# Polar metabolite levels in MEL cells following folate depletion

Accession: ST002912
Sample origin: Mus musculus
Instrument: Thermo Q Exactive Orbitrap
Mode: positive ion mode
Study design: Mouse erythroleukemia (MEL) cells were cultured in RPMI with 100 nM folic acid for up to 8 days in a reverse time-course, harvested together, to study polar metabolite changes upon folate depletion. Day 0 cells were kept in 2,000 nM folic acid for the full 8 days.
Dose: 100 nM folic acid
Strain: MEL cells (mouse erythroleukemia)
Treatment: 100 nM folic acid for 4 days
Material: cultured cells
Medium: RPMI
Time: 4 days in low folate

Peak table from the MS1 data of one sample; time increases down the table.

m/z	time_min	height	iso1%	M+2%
128.953	1.94	1.5e5	-	-
329.153	1.94	1.5e5	-	-
334.222	1.94	1.4e5	-	-
452.312	1.94	1.3e5	-	-
302.232	1.94	1.3e5	-	-
452.394	1.94	1.3e5	-	-
302.196	1.94	1.1e5	-	-
341.305	1.94	1.1e5	-	-
525.302	1.94	1.1e5	-	-
452.277	1.94	2.3e5	-	-
234.133	1.96	6.3e5	-	-
296.243	1.96	2.8e5	-	-
207.159	1.96	2.7e5	-	-
276.138	1.96	2.5e5	-	-
731.605	1.96	2.4e5	-	-
448.363	1.96	2.1e5	-	-
831.571	1.96	2.1e5	-	-
466.292	1.96	2.0e5	-	-
270.206	1.96	1.9e5	-	-
303.300	1.96	1.8e5	-	-
258.243	1.96	1.6e5	-	-
315.264	1.96	1.6e5	-	-
534.296	1.96	1.5e5	-	-
320.206	1.96	1.3e5	-	-
500.304	1.96	1.2e5	-	-
299.277	1.96	1.1e5	-	-
306.191	1.96	1.0e5	-	-
260.131	1.96	9.8e4	-	-
516.305	1.97	6.5e4	-	-
262.164	1.98	6.8e5	-	-
469.311	1.98	6.0e5	27	-
518.321	1.98	5.4e5	29	-
330.336	1.98	4.9e5	-	-
564.358	1.98	3.5e5	-	-
517.330	1.98	3.3e5	-	-
365.300	1.98	2.8e5	-	-
265.191	1.98	2.4e5	-	-
372.238	1.98	2.2e5	-	-
397.271	1.98	2.1e5	-	-
483.327	1.98	2.0e5	-	-
331.340	1.98	1.9e5	-	-
440.313	1.98	1.8e5	-	-
408.222	1.98	1.6e5	-	-
467.332	1.98	1.5e5	-	-
454.328	1.98	1.5e5	-	-
284.170	1.98	1.5e5	-	-
258.116	1.98	1.4e5	-	-
497.380	1.98	1.4e5	-	-
426.261	1.98	1.3e5	-	-
478.292	1.98	1.3e5	-	-
254.211	1.98	1.3e5	-	-
390.285	1.98	1.1e5	-	-
277.199	1.98	1.1e5	-	-
204.105	2.01	7.3e5	-	-
261.253	2.01	5.0e5	5	-
212.201	2.01	4.7e5	-	-
753.560	2.01	2.7e5	-	-
496.377	2.01	2.4e5	-	-
371.326	2.01	1.8e5	-	-
229.199	2.01	1.8e5	-	-
348.274	2.01	1.1e5	-	-
258.206	2.01	1.1e5	-	-
278.159	2.01	9.7e4	-	-
490.290	2.01	9.5e4	-	-
352.196	2.01	3.1e5	-	-
324.165	2.01	3.1e5	-	-
432.280	2.03	6.7e5	25	-
476.306	2.03	5.5e5	25	-
237.169	2.03	4.2e5	-	-
240.144	2.03	2.4e5	-	-
371.228	2.03	2.1e5	-	-
301.284	2.03	2.1e5	-	-
268.175	2.03	1.9e5	-	-
123.055	2.03	1.9e5	-	-
317.279	2.03	1.7e5	-	-
338.217	2.03	1.6e5	-	-
274.257	2.03	1.3e5	-	-
304.212	2.03	1.3e5	-	-
286.212	2.03	1.1e5	-	-
288.217	2.03	1.1e5	-	-
282.227	2.03	1.0e5	-	-
326.378	2.03	9.2e4	-	-
440.277	2.04	3.4e5	-	-
282.279	2.04	3.2e5	9	-
181.170	2.06	8.1e5	-	-
171.149	2.06	5.9e5	-	-
242.175	2.06	5.2e5	-	-
280.139	2.06	5.2e5	-	-
495.379	2.06	2.9e5	-	-
275.149	2.06	2.6e5	-	-
200.164	2.06	2.3e5	-	-
257.222	2.06	2.2e5	-	-
168.138	2.06	1.4e5	-	-
298.186	2.06	1.3e5	-	-
510.319	2.06	1.2e5	-	-
274.274	2.06	1.2e5	-	-
274.201	2.06	1.2e5	-	-
433.314	2.06	1.1e5	-	-
310.201	2.06	1.1e5	-	-
401.340	2.06	1.0e5	-	-
309.126	2.06	9.8e4	-	-
296.206	2.06	9.7e4	-	-
343.295	2.06	7.3e5	19	-
285.180	2.08	5.5e5	-	-
512.334	2.08	4.6e5	32	-
450.321	2.08	3.7e5	33	-
240.123	2.08	3.2e5	-	-
263.112	2.08	2.7e5	-	-
243.206	2.08	2.4e5	-	-
294.191	2.08	2.4e5	-	-
116.107	2.08	2.2e5	-	-
246.170	2.08	1.7e5	-	-
208.170	2.08	1.7e5	-	-
414.300	2.08	1.5e5	-	-
324.201	2.08	1.5e5	-	-
212.212	2.08	1.5e5	-	-
269.222	2.08	1.4e5	-	-
290.196	2.08	1.1e5	-	-
322.186	2.08	9.0e4	-	-
374.217	2.08	9.0e4	-	-
238.201	2.11	5.6e5	-	-
298.274	2.11	4.3e5	-	-
432.310	2.11	3.2e5	-	-
266.222	2.11	3.2e5	-	-
254.160	2.11	3.1e5	-	-
179.091	2.11	3.0e5	-	-
196.118	2.11	2.9e5	-	-
282.191	2.11	2.3e5	-	-
350.210	2.11	2.1e5	11	-
279.170	2.11	1.9e5	-	-
296.170	2.11	1.8e5	-	-
144.927	2.11	1.5e5	-	-
231.123	2.11	1.5e5	-	-
305.153	2.11	1.4e5	-	-
235.123	2.11	1.3e5	-	-
310.186	2.11	1.3e5	-	-
467.348	2.11	1.2e5	-	-
311.269	2.11	1.0e5	-	-
266.172	2.11	9.3e4	-	-
441.280	2.11	9.1e4	-	-
326.196	2.11	8.7e4	-	-
536.270	2.11	8.0e4	-	-
314.196	2.11	7.8e4	-	-
258.133	2.11	5.0e5	22	36
212.164	2.13	5.6e5	-	-
526.258	2.13	3.5e5	42	-
301.293	2.13	3.2e5	-	-
190.090	2.13	3.0e5	-	-
210.170	2.13	2.6e5	-	-
223.154	2.13	2.0e5	-	-
321.147	2.13	1.6e5	-	-
158.118	2.13	1.6e5	-	-
729.590	2.13	1.5e5	-	-
327.201	2.13	1.1e5	-	-
217.191	2.13	1.1e5	-	-
254.248	2.13	1.0e5	-	-
378.212	2.13	7.3e4	-	-
316.284	2.13	3.7e5	-	-
164.074	2.15	7.1e5	-	-
360.362	2.15	6.3e5	31	-
280.175	2.15	5.4e5	-	-
245.186	2.15	5.3e5	-	-
275.232	2.15	5.0e5	14	-
230.175	2.15	4.2e5	-	-
252.144	2.15	3.5e5	-	-
210.134	2.15	2.9e5	-	-
260.185	2.15	1.7e5	-	-
286.274	2.15	1.6e5	-	-
153.139	2.15	1.5e5	-	-
453.343	2.15	1.4e5	-	-
691.545	2.15	1.3e5	-	-
620.436	2.15	1.1e5	-	-
276.180	2.15	1.1e5	-	-
437.242	2.15	1.0e5	-	-
186.149	2.15	1.0e5	-	-
350.181	2.15	9.9e4	-	-
280.263	2.15	7.5e4	-	-
528.274	2.16	1.7e5	-	-
233.138	2.18	6.5e5	-	-
243.099	2.18	5.8e5	-	-
272.258	2.18	5.1e5	8	-
219.113	2.18	5.0e5	-	-
283.175	2.18	4.6e5	-	-
380.256	2.18	4.3e5	27	-
215.128	2.18	4.3e5	-	-
142.123	2.18	3.6e5	-	-
315.264	2.18	2.1e5	-	-
302.305	2.18	2.0e5	-	-
156.138	2.18	1.7e5	-	-
478.301	2.18	1.5e5	-	-
288.253	2.18	1.5e5	-	-
265.154	2.18	1.3e5	-	-
302.269	2.18	1.2e5	-	-
281.095	2.18	1.2e5	-	-
328.223	2.18	1.1e5	-	-
494.266	2.18	1.1e5	-	-
313.175	2.18	1.0e5	-	-
360.311	2.18	9.7e4	-	-
484.303	2.18	9.5e4	-	-
305.243	2.18	8.9e4	-	-
405.271	2.18	8.8e4	-	-
450.270	2.18	8.3e4	-	-
282.217	2.18	8.2e4	-	-
265.097	2.18	7.8e4	-	-
328.233	2.18	2.7e5	-	-
358.233	2.18	1.4e5	-	-
378.239	2.18	1.0e5	-	-
262.165	2.18	9.2e4	-	-
255.120	2.18	8.2e4	-	-
374.171	2.18	7.3e4	-	-
218.084	2.20	4.3e5	-	-
287.233	2.20	3.7e5	-	-
231.170	2.20	3.2e5	-	-
202.086	2.20	3.0e5	-	-
261.217	2.20	2.9e5	-	-
229.154	2.20	2.4e5	-	-
488.243	2.20	1.8e5	-	-
371.181	2.20	1.8e5	15	-
275.142	2.20	1.8e5	-	-
362.254	2.20	1.8e5	-	-
402.233	2.20	1.6e5	-	-
490.258	2.20	1.6e5	-	-
627.533	2.20	1.6e5	-	-
344.207	2.20	1.5e5	-	-
245.222	2.20	1.4e5	-	-
303.227	2.20	1.3e5	-	-
288.157	2.20	1.3e5	-	-
167.107	2.20	1.3e5	-	-
293.153	2.20	1.2e5	-	-
419.229	2.20	9.2e4	-	-
288.126	2.20	8.9e4	-	-
360.238	2.20	8.6e4	-	-
400.244	2.20	8.2e4	-	-
400.173	2.20	8.1e4	-	-
472.276	2.20	8.0e4	-	-
464.285	2.20	8.0e4	-	-
254.175	2.20	7.6e4	-	-
312.201	2.20	7.4e4	-	-
279.076	2.20	7.4e4	-	-
317.288	2.20	7.0e4	-	-
403.255	2.20	7.0e4	-	-
316.176	2.20	6.6e4	-	-
361.244	2.21	2.6e5	-	-
274.165	2.21	1.5e5	-	-
316.186	2.21	1.4e5	-	-
442.220	2.21	1.1e5	-	-
308.206	2.21	8.4e4	-	-
270.191	2.21	8.1e4	-	-
176.074	2.23	4.8e5	-	-
369.351	2.23	1.7e5	-	-
290.207	2.23	1.1e5	-	-
340.259	2.23	8.4e4	-	-
253.128	2.23	6.7e4	-	-
405.107	2.23	6.0e4	-	-
298.186	2.23	8.2e4	-	-
689.558	2.25	1.0e5	-	-
389.239	2.25	7.4e4	-	-
902.573	2.27	1.4e5	-	-
798.598	2.27	1.2e5	-	-
450.226	2.27	1.2e5	-	-
729.590	2.27	1.2e5	-	-
787.663	2.27	1.2e5	-	-
793.555	2.27	1.0e5	-	-
761.617	2.27	1.0e5	-	-
87.175	2.27	8.7e4	-	-
395.399	2.27	6.3e4	-	-
648.628	2.30	1.8e5	-	-
174.112	2.30	1.5e5	-	-
815.691	2.30	1.5e5	-	-
186.113	2.30	1.4e5	-	-
247.166	2.30	1.3e5	-	-
257.152	2.30	1.1e5	-	-
288.112	2.30	9.7e4	-	-
749.529	2.30	9.0e4	-	-
251.981	2.30	6.0e4	-	-
308.091	2.30	5.6e4	-	-
241.184	2.32	4.6e5	-	-
722.595	2.32	9.4e4	-	-
298.347	2.32	6.9e4	-	-
318.157	2.32	6.8e4	-	-
314.269	2.32	6.2e4	-	-
281.222	2.32	5.6e4	-	-
298.201	2.32	5.4e4	-	-
177.112	2.35	3.4e5	-	-
246.206	2.35	9.9e4	-	-
116.126	2.35	9.5e4	-	-
842.660	2.35	8.6e4	-	-
136.062	2.35	7.1e4	-	-
398.264	2.35	7.0e4	-	-
256.227	2.35	5.9e4	-	-
416.373	2.35	5.7e4	-	-
303.308	2.35	5.6e4	-	-
84.509	2.37	5.5e5	-	-
693.525	2.37	9.7e4	-	-
399.346	2.37	8.0e4	-	-
83.067	2.37	7.7e4	-	-
702.505	2.37	7.6e4	-	-
257.153	2.37	7.4e4	-	-
340.268	2.37	6.6e4	-	-
276.180	2.37	5.9e4	-	-
528.258	2.37	5.7e4	-	-
83.060	2.40	1.0e5	-	-
87.175	2.40	7.1e4	-	-
256.156	2.40	7.0e4	-	-
152.128	2.40	6.5e4	-	-
79.841	2.40	6.2e4	-	-
739.509	2.42	9.4e4	-	-
250.051	2.42	8.8e4	-	-
675.542	2.42	8.6e4	-	-
292.175	2.42	6.1e4	-	-
227.175	2.44	2.2e5	-	-
87.092	2.44	2.1e5	-	-
167.081	2.44	1.3e5	-	-
183.092	2.44	1.1e5	-	-
185.184	2.44	1.0e5	-	-
112.095	2.44	9.4e4	-	-
251.981	2.44	7.2e4	-	-
98.096	2.44	6.8e4	-	-
182.092	2.47	1.2e5	-	-
334.295	2.47	8.8e4	-	-
344.243	2.47	8.4e4	-	-
170.109	2.47	8.1e4	-	-
302.121	2.47	7.1e4	-	-
210.160	2.47	6.9e4	-	-
308.043	2.49	7.2e4	-	-
97.991	2.49	6.0e4	-	-
280.162	2.49	6.0e4	-	-
198.052	2.52	5.1e5	-	-
160.076	2.52	3.5e5	-	-
172.097	2.52	2.8e5	-	-
339.264	2.52	2.7e5	-	-
204.069	2.52	2.4e5	-	-
286.117	2.52	2.0e5	-	-
346.310	2.52	1.3e5	-	-
254.115	2.52	1.3e5	-	-
318.300	2.52	1.2e5	-	-
211.180	2.52	1.1e5	-	-
124.076	2.52	1.1e5	-	-
334.338	2.52	1.0e5	-	-
759.606	2.52	9.8e4	-	-
142.123	2.52	9.3e4	-	-
680.511	2.52	9.0e4	-	-
143.040	2.52	7.6e4	-	-
199.049	2.52	7.3e4	-	-
358.222	2.52	6.8e4	-	-
156.102	2.52	6.4e4	-	-
267.195	2.52	6.4e4	-	-
399.346	2.52	6.4e4	-	-
301.118	2.52	2.4e5	-	-
272.294	2.54	1.0e5	-	-
139.050	2.54	7.8e4	-	-
703.544	2.54	6.7e4	-	-
838.627	2.54	6.7e4	-	-
340.212	2.54	5.7e4	-	-
85.076	2.57	1.9e5	-	-
199.086	2.57	1.4e5	-	-
138.091	2.57	1.3e5	-	-
767.575	2.59	1.0e5	-	-
429.279	2.59	7.1e4	-	-
169.076	2.62	3.6e5	-	-
186.058	2.62	3.0e5	-	-
254.159	2.62	2.0e5	-	-
259.238	2.62	1.5e5	-	-
647.458	2.62	1.2e5	-	-
354.124	2.62	1.0e5	-	-
721.555	2.62	9.6e4	-	-
173.128	2.62	9.0e4	-	-
157.170	2.62	8.4e4	-	-
798.539	2.62	8.3e4	-	-
263.139	2.62	7.9e4	-	-
226.128	2.62	7.9e4	-	-
184.133	2.62	7.8e4	-	-
258.170	2.62	7.4e4	-	-
260.185	2.62	6.2e4	-	-
257.153	2.62	6.0e4	-	-
274.165	2.62	5.7e4	-	-
663.453	2.64	1.6e5	-	-
151.090	2.64	9.3e4	-	-
218.084	2.64	8.0e4	-	-
158.137	2.64	7.9e4	-	-
125.082	2.64	7.6e4	-	-
383.217	2.64	6.5e4	-	-
787.663	2.64	6.4e4	-	-
702.505	2.64	5.7e4	-	-
295.165	2.64	5.6e4	-	-
339.289	2.64	5.3e4	-	-
100.076	2.66	2.2e5	-	-
311.148	2.66	1.5e5	-	-
70.065	2.66	1.3e5	-	-
145.097	2.66	9.7e4	-	-
131.162	2.66	9.4e4	-	-
174.112	2.66	7.7e4	-	-
156.138	2.66	7.5e4	-	-
838.557	2.66	7.3e4	-	-
743.540	2.66	7.2e4	-	-
98.096	2.66	6.3e4	-	-
212.129	2.66	6.1e4	-	-
274.132	2.67	1.2e5	-	-
304.299	2.69	5.2e5	-	-
173.078	2.69	2.2e5	-	-
